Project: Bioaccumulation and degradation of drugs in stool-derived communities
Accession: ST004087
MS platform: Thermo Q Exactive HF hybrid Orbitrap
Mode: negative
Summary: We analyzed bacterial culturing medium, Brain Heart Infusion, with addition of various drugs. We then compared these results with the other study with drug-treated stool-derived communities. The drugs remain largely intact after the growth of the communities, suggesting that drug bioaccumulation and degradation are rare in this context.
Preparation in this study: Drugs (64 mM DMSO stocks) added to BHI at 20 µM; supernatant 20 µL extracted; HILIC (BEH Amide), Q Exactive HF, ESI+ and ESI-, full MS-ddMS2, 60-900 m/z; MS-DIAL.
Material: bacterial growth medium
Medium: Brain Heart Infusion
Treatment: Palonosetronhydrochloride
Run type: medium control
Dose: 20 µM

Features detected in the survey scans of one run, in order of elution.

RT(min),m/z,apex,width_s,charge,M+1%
2.68,357.142,3.0e5,2,-,-
2.68,392.118,2.7e5,3,-,-
2.68,351.087,2.6e5,4,-,-
2.68,574.273,2.5e5,5,-,-
2.68,502.253,2.3e5,3,-,-
2.68,317.045,2.3e5,3,-,-
2.68,302.562,1.9e5,7,-,-
2.68,226.120,1.9e5,3,-,-
2.68,261.088,1.7e5,2,-,-
2.68,61.032,1.5e5,3,-,-
2.69,358.125,5.8e5,4,-,-
2.69,495.257,3.2e5,3,-,-
2.69,269.137,2.1e5,2,-,-
2.70,421.183,1.3e6,3,-,-
2.70,202.997,3.8e5,5,-,-
2.70,292.140,3.5e5,3,-,-
2.70,300.084,1.9e5,2,-,-
2.70,173.056,1.7e5,4,-,-
2.70,378.135,1.6e5,3,-,-
2.70,128.959,1.4e5,7,-,-
2.70,226.039,1.1e6,4,-,-
2.70,68.995,8.9e5,11,-,-
2.70,526.216,8.4e5,2,-,-
2.70,476.153,6.5e5,4,1,25
2.70,186.038,6.3e5,2,-,-
2.70,389.205,3.4e5,3,-,-
2.70,206.067,2.9e5,2,-,-
2.70,216.051,2.8e5,3,-,-
2.70,396.054,2.7e5,2,-,-
2.70,271.057,2.3e5,2,-,-
2.70,563.248,1.8e5,2,-,-
2.70,233.155,1.7e5,7,-,-
2.70,118.411,1.4e5,2,-,-
2.71,309.109,1.4e6,2,-,-
2.71,72.008,1.0e6,2,-,-
2.71,267.099,8.8e5,4,1,22
2.71,298.115,8.5e5,2,-,-
2.71,171.077,7.9e5,2,-,-
2.71,753.380,7.8e5,2,1,47
2.71,259.091,6.9e5,2,-,-
2.71,331.163,6.2e5,5,-,-
2.71,317.136,5.9e5,2,-,-
2.71,140.966,5.1e5,2,-,-
2.71,266.078,4.8e5,2,-,-
2.71,119.047,3.9e5,2,-,-
2.71,61.279,3.1e5,2,-,-
2.71,258.979,2.9e5,2,-,-
2.71,61.278,2.9e5,5,-,-
2.71,458.226,2.8e5,4,-,-
2.71,246.111,2.6e5,5,-,-
2.71,313.152,2.4e5,3,-,-
2.71,229.937,1.5e5,5,-,-
2.72,256.130,1.1e6,2,-,-
2.72,628.311,9.4e5,3,1,33
2.72,182.057,8.9e5,2,-,-
2.72,379.173,6.4e5,5,-,-
2.72,375.189,3.7e5,5,-,-
2.72,294.110,3.4e5,2,-,-
2.72,232.932,3.0e5,7,-,-
2.72,663.301,3.0e5,3,-,-
2.72,459.210,2.6e5,5,-,-
2.72,185.006,2.5e5,3,-,-
2.72,542.163,2.4e5,2,-,-
2.72,363.105,2.4e5,3,-,-
2.72,115.087,2.0e5,2,-,-
2.72,146.938,1.9e5,6,-,-
2.72,372.105,1.8e5,5,-,-
2.72,260.114,1.8e5,2,-,-
2.72,420.199,1.7e5,4,-,-
2.72,402.200,1.6e5,4,-,-
2.72,112.040,1.5e5,2,-,-
2.72,460.169,1.4e5,3,-,-
2.72,613.267,1.5e6,3,1,36
2.72,369.043,1.3e6,3,-,-
2.72,295.094,1.2e6,2,-,-
2.72,385.137,6.7e5,3,-,-
2.72,366.131,3.2e5,3,-,-
2.72,357.178,2.8e5,2,-,-
2.72,408.141,2.6e5,2,-,-
2.72,380.146,2.3e5,6,-,-
2.72,334.108,1.6e5,3,-,-
2.72,382.162,1.3e5,2,-,-
2.73,489.203,1.2e6,2,1,27
2.73,811.423,9.1e5,3,1,58
2.73,163.024,6.4e5,3,-,-
2.73,569.295,5.2e5,2,1,32
2.73,607.214,4.7e5,2,-,-
2.73,263.107,3.6e5,2,-,-
2.73,660.312,3.4e5,3,1,39
2.73,383.167,3.2e5,2,-,-
2.73,321.049,2.8e5,5,-,-
2.73,448.242,2.3e5,3,-,-
2.73,335.146,2.1e5,5,-,-
2.73,557.222,2.0e5,3,-,-
2.73,132.066,1.9e5,2,-,-
2.73,426.065,1.9e5,2,-,-
2.73,415.147,1.8e5,3,-,-
2.73,494.200,1.8e5,2,-,-
2.74,188.056,4.3e5,3,-,-
2.74,336.121,3.9e5,2,-,-
2.74,866.392,3.9e5,2,-,-
2.74,470.190,3.1e5,3,-,-
2.74,514.252,2.7e5,3,-,-
2.74,526.252,2.0e5,2,-,-
2.74,264.073,1.8e5,6,-,-
2.74,167.044,1.5e5,3,-,-
2.74,513.268,1.4e5,4,-,-
2.74,145.013,1.3e5,2,-,-
2.75,543.279,1.1e6,3,1,30
2.75,317.099,8.4e5,3,-,-
2.75,422.178,6.3e5,2,-,-
2.75,371.121,5.5e5,2,-,-
2.75,374.119,4.5e5,2,-,-
2.75,216.099,3.7e5,5,-,-
2.75,241.131,3.4e5,3,-,-
2.75,160.061,3.4e5,3,-,-
2.75,478.191,3.3e5,2,-,-
2.75,456.210,3.2e5,3,-,-
2.75,296.102,3.2e5,2,-,-
2.75,330.094,2.7e5,2,-,-
2.75,386.059,2.5e5,2,-,-
2.75,410.106,2.5e5,2,-,-
2.75,200.056,2.3e5,8,-,-
2.75,204.051,2.1e5,4,-,-
2.75,295.006,2.1e5,2,-,-
2.75,360.051,2.0e5,2,-,-
2.75,355.163,2.0e5,2,-,-
2.75,323.121,1.9e5,2,-,-
2.75,165.000,1.7e5,3,-,-
2.75,404.168,1.5e5,4,-,-
2.75,252.018,1.5e5,4,-,-
2.75,488.237,1.5e5,4,-,-
2.75,91.049,1.4e5,2,-,-
2.75,347.146,1.3e5,3,-,-
2.75,413.070,1.3e6,2,1,14
2.75,308.126,7.9e5,2,-,-
2.75,357.251,4.9e5,3,1,17
2.75,566.751,3.7e5,2,2,38
2.75,359.194,2.9e5,9,-,-
2.75,476.216,2.8e5,2,-,-
2.75,361.173,2.8e5,5,-,-
2.75,261.099,2.3e5,2,-,-
2.75,351.141,2.3e5,2,-,-
2.75,267.072,2.1e5,3,-,-
2.75,314.136,1.6e5,3,-,-
2.75,213.088,1.6e5,4,-,-
2.75,422.070,1.5e5,2,-,-
2.75,632.206,1.5e5,2,-,-
2.75,405.200,1.5e5,3,-,-
2.75,305.018,1.5e5,2,-,-
2.76,210.088,1.2e6,3,-,-
2.76,209.066,1.2e6,3,1,6
2.76,685.319,1.0e6,2,2,74
2.76,560.258,6.0e5,3,1,28
2.76,341.109,4.9e5,2,-,-
2.76,121.029,3.5e5,24,-,-
2.76,541.264,3.4e5,3,-,-
2.76,657.322,2.7e5,2,-,-
2.76,324.120,2.4e5,2,-,-
2.76,420.236,2.4e5,3,-,-
2.76,275.125,2.4e5,6,-,-
2.76,197.012,2.2e5,2,-,-
2.76,377.086,1.9e5,2,-,-
2.76,190.928,1.7e5,7,-,-
2.76,343.126,1.7e5,4,-,-
2.76,355.235,1.6e5,3,-,-
2.76,555.352,1.5e5,3,-,-
2.77,746.357,5.4e5,3,1,52
2.77,506.274,3.2e5,3,-,-
2.77,583.201,2.2e5,2,-,-
2.77,645.311,2.2e5,3,-,-
2.77,473.153,2.0e5,3,-,-
2.77,716.348,1.8e5,3,-,-
2.77,357.106,1.6e5,2,-,-
2.77,506.154,1.5e5,3,-,-
2.77,476.236,1.3e5,3,-,-
2.78,284.137,1.1e6,3,-,-
2.78,166.034,5.5e5,2,-,-
2.78,251.079,5.1e5,2,-,-
2.78,270.121,5.0e5,2,-,-
2.78,430.194,3.9e5,3,1,26
2.78,444.210,3.8e5,4,-,-
2.78,224.078,2.7e5,3,-,-
2.78,325.017,2.7e5,2,-,-
2.78,366.215,2.4e5,2,-,-
2.78,307.115,2.4e5,3,-,-
2.78,521.211,1.6e5,2,-,-
2.78,224.023,6.9e5,3,-,-
2.78,338.184,4.9e5,3,-,-
2.78,500.237,4.1e5,3,-,-
2.78,407.168,4.1e5,6,1,26
2.78,572.115,4.1e5,2,1,17
2.78,691.236,3.3e5,2,1,32
2.78,385.257,2.9e5,3,-,-
2.78,375.161,2.7e5,5,-,-
2.78,264.109,2.1e5,5,-,-
2.78,343.163,1.9e5,3,-,-
2.78,452.179,1.8e5,3,-,-
2.79,229.083,1.2e6,2,-,-
2.79,517.214,1.1e6,2,1,29
2.79,387.189,8.6e5,3,-,-
2.79,428.215,5.9e5,2,-,-
2.79,320.173,5.3e5,2,-,-
2.79,263.071,4.7e5,3,-,-
2.79,421.246,2.7e5,2,-,-
2.79,444.174,2.0e5,2,-,-
2.79,75.525,1.9e5,2,-,-
2.79,339.087,1.6e5,2,-,-
2.79,294.110,1.3e5,2,-,-
2.79,303.120,1.3e5,3,-,-
2.80,201.088,1.4e6,2,-,-
2.80,504.148,1.1e6,4,1,25
2.80,188.104,6.0e5,2,-,-
2.80,513.232,3.4e5,2,-,-
2.80,216.051,2.7e5,3,-,-
2.80,278.089,1.9e5,2,-,-
2.80,379.136,1.3e5,2,-,-
2.80,74.024,1.6e6,2,-,-
2.80,373.173,1.4e6,5,-,-
2.80,499.253,1.3e6,2,1,26
2.80,253.131,1.2e6,2,-,-
2.80,290.136,9.2e5,3,-,-
2.80,72.008,8.2e5,2,-,-
2.80,180.981,4.9e5,2,-,-
2.80,549.089,4.1e5,2,-,-
2.80,447.210,4.0e5,3,-,-
2.80,287.136,3.7e5,5,-,-
2.80,406.183,3.4e5,4,-,-
2.80,353.183,3.3e5,2,-,-
2.80,180.077,3.2e5,2,-,-
2.80,303.083,3.1e5,2,-,-
2.80,369.044,3.1e5,2,-,-
2.80,335.147,2.5e5,3,-,-
2.80,105.032,2.2e5,3,-,-
2.81,392.114,1.3e6,2,-,-
2.81,403.149,1.0e6,2,-,-
2.81,304.152,9.5e5,2,-,-
2.81,429.199,6.5e5,2,-,-
2.81,431.179,6.0e5,4,1,28
2.81,586.285,5.9e5,2,-,-
2.81,191.035,5.6e5,3,-,-
2.81,88.987,5.3e5,4,-,-
2.81,325.053,3.7e5,2,-,-
2.81,445.194,3.6e5,4,-,-
2.81,287.192,3.2e5,4,-,-
2.81,357.226,3.1e5,5,-,-
2.81,210.007,2.5e5,1,-,-
2.81,658.307,2.1e5,4,-,-
2.81,261.073,2.1e5,4,-,-
2.81,344.146,2.0e5,4,-,-
2.81,300.120,1.4e5,2,-,-
2.82,87.008,1.0e6,11,-,-
2.82,389.168,7.4e5,4,-,-
2.82,546.735,6.7e5,2,-,-
2.82,205.035,6.3e5,5,-,-
2.82,238.987,5.9e5,3,-,-
2.82,604.248,5.9e5,2,-,-
2.82,399.054,5.0e5,2,-,-
2.82,111.019,4.6e5,4,-,-
2.82,502.216,4.6e5,3,-,-
2.82,405.071,3.7e5,2,-,-
2.82,132.042,3.3e5,2,-,-
2.82,474.221,3.0e5,4,-,-
2.82,404.187,2.4e5,4,-,-
2.82,390.152,2.1e5,2,-,-
2.82,306.083,1.8e5,3,-,-
2.82,412.257,1.7e5,5,-,-
2.82,245.971,1.3e6,2,-,-
2.82,147.042,1.3e6,2,-,-
2.82,191.030,1.2e6,6,-,-
2.82,220.082,1.1e6,2,-,-
2.82,129.019,9.1e5,3,-,-
2.82,195.992,8.8e5,2,-,-
2.82,183.970,7.7e5,2,-,-
2.82,297.086,7.5e5,2,-,-
2.82,293.099,7.4e5,2,-,-
2.82,315.081,6.9e5,2,-,-
2.82,246.109,6.9e5,3,-,-
2.82,279.018,6.6e5,2,-,-
2.82,629.309,5.4e5,2,1,44
2.82,383.115,5.1e5,2,-,-
2.82,95.024,4.9e5,2,-,-
2.82,85.028,4.9e5,4,-,-
2.82,201.981,4.8e5,2,-,-
2.82,191.032,4.7e5,7,-,-
2.82,365.157,3.8e5,3,-,-
2.82,94.994,3.6e5,3,-,-
2.82,345.050,3.6e5,3,-,-
2.82,182.996,3.4e5,3,-,-
2.82,194.027,2.8e5,4,-,-
2.82,148.061,2.5e5,3,-,-
2.82,529.263,2.4e5,3,-,-
2.82,446.168,2.2e5,2,-,-
2.82,115.039,1.9e5,7,-,-
2.82,387.237,1.9e5,4,-,-
2.82,111.029,1.7e5,3,-,-
2.82,247.039,1.7e5,4,-,-
2.82,268.050,1.6e5,2,-,-
2.83,280.104,1.4e6,4,1,15
2.83,374.169,7.3e5,2,-,-
2.83,393.994,4.3e5,2,-,-
2.83,253.014,4.3e5,2,-,-
2.83,676.307,4.2e5,2,-,-
2.83,419.131,2.8e5,3,-,-
2.83,260.039,2.7e5,2,-,-
2.83,409.146,2.0e5,2,-,-
2.83,333.093,1.6e5,3,-,-
2.83,253.057,1.4e5,5,-,-
2.83,290.126,1.4e5,3,-,-
2.84,239.077,1.3e6,2,-,-
2.84,417.163,8.0e5,2,-,-
2.84,193.035,5.7e5,7,-,-
2.84,345.142,4.8e5,5,-,-
2.84,602.196,4.4e5,2,-,-
2.84,443.080,4.0e5,2,-,-
2.84,289.068,3.9e5,2,-,-
2.84,145.551,3.7e5,2,-,-
2.84,146.542,3.7e5,2,-,-
2.84,587.268,2.8e5,4,-,-
2.84,278.124,2.6e5,4,-,-
2.84,199.072,2.2e5,2,-,-
2.84,397.146,2.0e5,2,-,-
2.84,174.088,1.2e6,2,-,-
2.84,393.152,8.3e5,4,-,-
2.84,202.083,7.7e5,2,-,-
2.84,456.210,6.9e5,2,-,-
2.84,343.210,6.2e5,3,-,-
2.84,337.126,4.2e5,2,-,-
2.84,173.093,2.9e5,3,-,-
2.84,190.035,2.2e5,2,-,-
2.84,78.958,2.1e5,2,-,-
2.84,262.093,1.4e5,5,-,-
2.85,318.131,1.4e6,3,1,12
2.85,308.099,5.4e5,3,-,-
2.85,274.105,4.5e5,4,-,-
2.85,324.168,4.3e5,4,-,-
2.85,423.152,1.9e5,2,-,-
2.85,711.405,1.7e5,2,-,-
2.85,233.155,1.4e5,2,-,-
2.86,523.325,1.3e6,3,1,30
2.86,171.006,9.9e5,2,-,-
2.86,276.120,6.2e5,3,-,-
2.86,293.049,5.9e5,2,-,-
2.86,235.076,4.7e5,2,-,-
2.86,329.220,4.3e5,4,-,-
2.86,343.235,3.0e5,2,-,-
2.86,500.285,1.7e5,2,-,-
2.86,190.928,1.7e5,3,-,-
2.86,367.136,1.6e5,2,-,-
2.86,446.152,1.3e5,2,-,-
2.86,291.120,1.3e5,2,-,-
2.86,210.991,1.3e6,2,-,-
2.86,315.204,9.5e5,3,1,16
2.86,228.064,6.2e5,3,-,-
2.86,511.098,5.8e5,2,-,-
2.86,559.199,4.9e5,3,-,-
2.86,701.275,4.7e5,2,-,-
2.86,513.123,4.6e5,2,-,-
2.86,415.231,4.4e5,3,1,26
2.86,385.173,4.1e5,2,-,-
2.86,537.169,3.9e5,2,-,-
2.86,473.163,3.3e5,2,-,-
2.86,601.212,2.8e5,2,-,-
2.86,166.062,2.7e5,2,-,-
2.86,504.232,2.3e5,2,-,-
2.86,168.043,2.2e5,3,-,-
2.86,622.221,1.8e5,2,-,-
2.86,415.184,1.8e5,3,-,-
2.86,319.115,1.8e5,3,-,-
2.86,432.210,1.6e5,1,-,-
2.86,112.963,1.4e5,4,-,-
2.86,490.216,1.4e5,3,-,-
2.87,589.210,1.5e6,2,1,18
2.87,341.109,1.3e6,3,1,14
2.87,431.105,1.2e6,3,1,18
2.87,377.086,1.1e6,3,1,19
2.87,545.184,9.9e5,3,1,25
2.87,558.216,9.1e5,2,-,-
2.87,547.227,9.1e5,2,1,25
2.87,729.232,7.7e5,2,-,-
2.87,722.302,6.6e5,2,1,37
2.87,598.285,5.4e5,2,-,-
2.87,459.045,4.9e5,2,-,-
2.87,373.192,4.9e5,2,-,-
2.87,250.093,4.8e5,5,-,-
2.87,600.299,3.3e5,2,-,-
2.87,401.168,3.2e5,3,-,-
2.87,499.180,2.6e5,2,-,-
2.87,533.137,2.6e5,2,-,-
2.87,475.131,2.3e5,2,-,-
2.87,557.258,2.3e5,3,-,-
2.87,311.038,2.1e5,2,-,-
2.87,122.072,1.9e5,2,-,-
2.87,159.077,1.8e5,2,-,-
2.87,592.211,1.7e5,3,-,-
2.87,521.173,1.6e5,2,-,-
2.87,113.988,1.4e5,4,-,-
2.87,589.683,1.4e5,2,-,-
2.87,254.034,1.3e5,2,-,-
2.88,403.184,1.4e6,6,-,-
